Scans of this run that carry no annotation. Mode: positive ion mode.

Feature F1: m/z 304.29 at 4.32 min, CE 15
Vs (60-100%): [212.23,245.62,304.30]
S (25-60%): [186.89]
M (5-25%): [91.05,118.44,138.10,192.53,205.01,304.28]

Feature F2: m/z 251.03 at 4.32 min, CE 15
Vs (60-100%): [93.91,105.75,138.95]
S (25-60%): [81.00,88.07,105.64,124.84,201.00]

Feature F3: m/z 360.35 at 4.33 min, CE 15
Vs (60-100%): [268.29,360.35]
M (5-25%): [67.69,91.05,104.00,122.20,135.24,227.58,299.85,327.16]

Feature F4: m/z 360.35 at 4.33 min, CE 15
Vs (60-100%): [268.29,360.35]
M (5-25%): [85.29,148.95,204.77,256.63,275.47,318.37,335.02,345.40]

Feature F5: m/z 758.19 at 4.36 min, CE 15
Vs (60-100%): [281.04]
S (25-60%): [147.06,207.03,415.02,758.18]
M (5-25%): [221.08,282.04,341.00,356.05,429.07]

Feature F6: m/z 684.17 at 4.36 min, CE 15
Vs (60-100%): [341.00,429.07]
S (25-60%): [147.06,221.08,266.99,341.01,342.01,355.05,430.07,684.17]

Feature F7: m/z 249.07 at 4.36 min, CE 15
Vs (60-100%): [161.72]
S (25-60%): [63.65,177.11,192.59,207.06,239.99]
M (5-25%): [59.00,131.99,190.99,194.63]

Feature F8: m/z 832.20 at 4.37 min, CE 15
Vs (60-100%): [355.06]
S (25-60%): [221.08,266.99,281.04,341.01,356.06]
M (5-25%): [73.05,147.06,207.03,282.04]

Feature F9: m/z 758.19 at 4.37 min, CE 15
Vs (60-100%): [281.04]
S (25-60%): [282.04,341.01,758.19]
M (5-25%): [147.06,207.03,221.08,222.08,415.02,429.07]

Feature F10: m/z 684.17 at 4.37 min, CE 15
Vs (60-100%): [341.01]
S (25-60%): [207.03,221.08,342.00,355.06,429.07,684.18]
M (5-25%): [147.06,429.07,431.07]

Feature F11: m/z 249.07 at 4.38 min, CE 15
Vs (60-100%): [117.07,156.96,187.60,191.00,223.91]
S (25-60%): [178.03,239.63]

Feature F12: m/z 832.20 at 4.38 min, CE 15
Vs (60-100%): [281.04,355.06]
S (25-60%): [266.99,356.06,832.20]
M (5-25%): [147.06,221.07,282.04,341.01,357.05]

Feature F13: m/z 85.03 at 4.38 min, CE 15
Vs (60-100%): [54.84,67.85,68.19,70.64,75.68,75.81]
S (25-60%): [68.99,77.16,81.80,82.27]

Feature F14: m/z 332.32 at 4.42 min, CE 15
Vs (60-100%): [332.32]
S (25-60%): [91.05,240.26]
M (5-25%): [122.95,138.95,219.01,241.27,261.05,302.77]
W (0-5%): [66.65]

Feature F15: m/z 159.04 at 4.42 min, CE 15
Vs (60-100%): [78.98,82.70,87.03,110.98,121.93]
S (25-60%): [103.02,118.00,131.01,143.02,159.05]

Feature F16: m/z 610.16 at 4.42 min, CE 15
Vs (60-100%): [221.08,266.99,267.99,281.04,355.05,356.05]
S (25-60%): [147.06,223.07,266.99,355.06]

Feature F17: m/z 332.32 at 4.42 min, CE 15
Vs (60-100%): [332.32]
S (25-60%): [240.26]
M (5-25%): [91.05,138.95,201.00,219.01,241.27,261.05]
W (0-5%): [162.99,332.44]

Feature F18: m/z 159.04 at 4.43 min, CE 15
Vs (60-100%): [86.99,117.00,129.03]
S (25-60%): [77.65,113.00]
M (5-25%): [69.03,158.66,159.04]

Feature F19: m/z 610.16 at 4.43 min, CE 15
Vs (60-100%): [355.06]
S (25-60%): [221.08,266.99,281.04]
M (5-25%): [73.05,326.96,356.06,357.06,400.97,610.15]

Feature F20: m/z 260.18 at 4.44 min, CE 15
Vs (60-100%): [85.03]
S (25-60%): [260.18]
M (5-25%): [144.10,157.48,201.11]
W (0-5%): [84.08,109.89,129.08,140.41,140.74]

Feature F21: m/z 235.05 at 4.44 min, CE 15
Vs (60-100%): [91.05,100.36,235.05]
S (25-60%): [94.17,138.95,164.48,216.81,235.06]
M (5-25%): [148.22,159.11]

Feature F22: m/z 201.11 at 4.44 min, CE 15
Vs (60-100%): [159.05]
S (25-60%): [57.07,103.02,103.16,111.03,113.00,115.02,131.01]
M (5-25%): [124.97,159.37]

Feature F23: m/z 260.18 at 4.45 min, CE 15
Vs (60-100%): [85.03]
S (25-60%): [260.18]
M (5-25%): [84.08,144.10,201.11]

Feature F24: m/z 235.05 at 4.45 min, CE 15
Vs (60-100%): [94.06,195.15,221.01]
S (25-60%): [135.80,190.98]

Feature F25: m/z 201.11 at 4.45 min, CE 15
Vs (60-100%): [97.01,106.98,117.00,131.01,141.04,159.04]
S (25-60%): [87.03,104.02,121.97,129.23]

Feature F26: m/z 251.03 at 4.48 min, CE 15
Vs (60-100%): [60.34,83.47,92.66,97.80,136.28,194.11,203.95]
S (25-60%): [132.55,169.79,250.98]

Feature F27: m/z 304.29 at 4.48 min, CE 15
Vs (60-100%): [91.05,212.23]
S (25-60%): [134.09,304.29]
M (5-25%): [156.96,201.71,212.24,212.71,213.53,216.97]

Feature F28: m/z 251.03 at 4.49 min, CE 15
Vs (60-100%): [77.49,119.00,192.97]
S (25-60%): [81.11,93.00,109.09,123.96,134.84,138.95,251.24]

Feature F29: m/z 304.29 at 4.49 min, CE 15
Vs (60-100%): [91.05,304.29]
S (25-60%): [136.26,212.22,212.23,275.51]
M (5-25%): [138.95,250.07,265.12,271.12]

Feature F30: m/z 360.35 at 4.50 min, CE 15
Vs (60-100%): [360.35]
S (25-60%): [268.29]
M (5-25%): [54.74,112.13,138.25,212.41,269.30,289.61,290.93,346.65]

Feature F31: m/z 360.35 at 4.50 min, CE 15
Vs (60-100%): [360.35]
S (25-60%): [91.05,268.29]
M (5-25%): [93.06,136.73,154.64,269.30,285.13,330.30]
W (0-5%): [307.08]

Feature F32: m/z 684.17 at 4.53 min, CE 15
Vs (60-100%): [341.01]
S (25-60%): [207.03,221.08,342.01,343.00,355.06,429.07]
M (5-25%): [266.99,401.97,684.18]

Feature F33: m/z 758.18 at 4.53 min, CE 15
Vs (60-100%): [281.04]
S (25-60%): [147.06,221.08,282.04,341.01]
M (5-25%): [207.02,283.05,355.06,415.02,504.09]

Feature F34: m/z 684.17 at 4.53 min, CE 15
Vs (60-100%): [341.00]
S (25-60%): [147.06,221.08,266.99,281.04,324.97,342.01,355.06,429.07,684.17]

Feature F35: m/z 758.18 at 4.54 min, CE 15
Vs (60-100%): [281.04]
S (25-60%): [147.06,221.08,282.04,341.00]
M (5-25%): [207.03,283.04,355.05,429.07,505.08]

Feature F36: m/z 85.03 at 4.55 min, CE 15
Vs (60-100%): [50.39,56.32,63.08,82.89]
S (25-60%): [53.48,57.31,62.38,65.59,71.97,76.47]

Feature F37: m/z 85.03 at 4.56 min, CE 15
Vs (60-100%): [64.55]

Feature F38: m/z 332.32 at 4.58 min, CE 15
Vs (60-100%): [240.26,332.32]
S (25-60%): [91.05]
M (5-25%): [87.88,138.95,219.01,241.26,266.72]
W (0-5%): [92.13,150.74]

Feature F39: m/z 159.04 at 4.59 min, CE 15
Vs (60-100%): [91.00,129.04]
S (25-60%): [67.37,77.00,91.02,100.20,103.02,141.03,149.10,159.04]

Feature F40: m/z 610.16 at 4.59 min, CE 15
Vs (60-100%): [266.99,281.04,355.06]
S (25-60%): [73.05,89.57,221.08,326.95,355.07,356.05]
M (5-25%): [356.06]

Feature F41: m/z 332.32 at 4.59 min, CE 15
Vs (60-100%): [240.26,332.32]
S (25-60%): [91.05]
M (5-25%): [138.95,162.98,164.97,241.26]
W (0-5%): [190.98,245.02,297.14]

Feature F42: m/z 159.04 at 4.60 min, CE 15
Vs (60-100%): [74.90,85.03,106.98,117.00]

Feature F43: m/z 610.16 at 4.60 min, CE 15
Vs (60-100%): [355.06]
S (25-60%): [356.06]
M (5-25%): [73.05,147.06,221.08,225.05,266.99,281.04,415.02,610.16]

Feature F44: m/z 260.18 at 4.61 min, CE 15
Vs (60-100%): [85.03]
S (25-60%): [260.18]
M (5-25%): [84.08,144.10,201.11]
W (0-5%): [86.03,145.10]

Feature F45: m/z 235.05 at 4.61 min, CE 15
Vs (60-100%): [155.45,189.60,192.99,210.85,229.99]
S (25-60%): [109.07,120.94,156.96,158.50,180.15]

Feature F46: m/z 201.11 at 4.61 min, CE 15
Vs (60-100%): [97.01,159.04,198.66]
S (25-60%): [74.02,85.03,104.03,119.02,131.01,132.02,173.49]

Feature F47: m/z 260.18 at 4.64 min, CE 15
Vs (60-100%): [85.03]
M (5-25%): [84.08,201.11,260.18]
W (0-5%): [144.10]

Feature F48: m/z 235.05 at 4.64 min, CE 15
Vs (60-100%): [138.95,157.24]
S (25-60%): [144.77,219.00,235.05,235.06,235.06]
M (5-25%): [219.01]

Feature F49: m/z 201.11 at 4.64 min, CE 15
Vs (60-100%): [159.05]
S (25-60%): [79.99,83.42,88.98,117.00,141.04,189.50]
M (5-25%): [78.99,85.03]

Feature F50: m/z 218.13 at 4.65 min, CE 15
Vs (60-100%): [56.30,85.03,159.04]
S (25-60%): [64.29,78.61,83.36,92.95,112.56,185.52,203.99]

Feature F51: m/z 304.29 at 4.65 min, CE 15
Vs (60-100%): [212.23]
S (25-60%): [304.29]
M (5-25%): [91.05,138.95,143.36,271.86,272.84,273.15,286.46,304.29]

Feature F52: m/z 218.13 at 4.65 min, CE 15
Vs (60-100%): [85.03,150.43]
S (25-60%): [54.62,96.09,144.10,205.23]
M (5-25%): [59.51]

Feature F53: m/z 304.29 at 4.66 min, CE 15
Vs (60-100%): [212.23,304.30]
S (25-60%): [176.14,304.29]
M (5-25%): [148.08,158.98,160.61,208.95,213.23,261.09]

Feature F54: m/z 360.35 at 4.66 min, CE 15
Vs (60-100%): [360.35]
S (25-60%): [91.05,268.29]
M (5-25%): [113.34,115.04,136.13,146.78,157.52,164.94,318.03]

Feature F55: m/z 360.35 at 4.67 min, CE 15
Vs (60-100%): [268.29,360.35]
M (5-25%): [91.05,152.34,162.80,191.24,245.85,252.83,287.98,296.75]

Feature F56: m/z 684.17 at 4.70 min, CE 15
Vs (60-100%): [341.01]
S (25-60%): [207.03,221.08,281.04,324.97,342.01,355.06,400.97,429.07,684.17]

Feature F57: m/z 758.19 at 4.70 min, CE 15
Vs (60-100%): [281.04,341.00]
S (25-60%): [147.06,207.03,221.08,282.04,326.96,429.07,758.18]
M (5-25%): [503.09]

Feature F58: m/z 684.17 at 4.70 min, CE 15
Vs (60-100%): [221.08,341.00,429.07]
S (25-60%): [147.06,207.03,266.99,324.97,342.01]
M (5-25%): [355.06,430.07]

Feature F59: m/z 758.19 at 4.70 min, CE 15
Vs (60-100%): [281.04]
S (25-60%): [341.01]
M (5-25%): [147.06,207.03,221.08,283.04,342.01,355.05,758.18,758.19]

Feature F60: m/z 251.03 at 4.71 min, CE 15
Vs (60-100%): [144.25,167.41,189.74,192.44,243.47]
S (25-60%): [98.93,128.44,166.84,168.18,210.50]

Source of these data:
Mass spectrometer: Waters SYNAPT G2-S
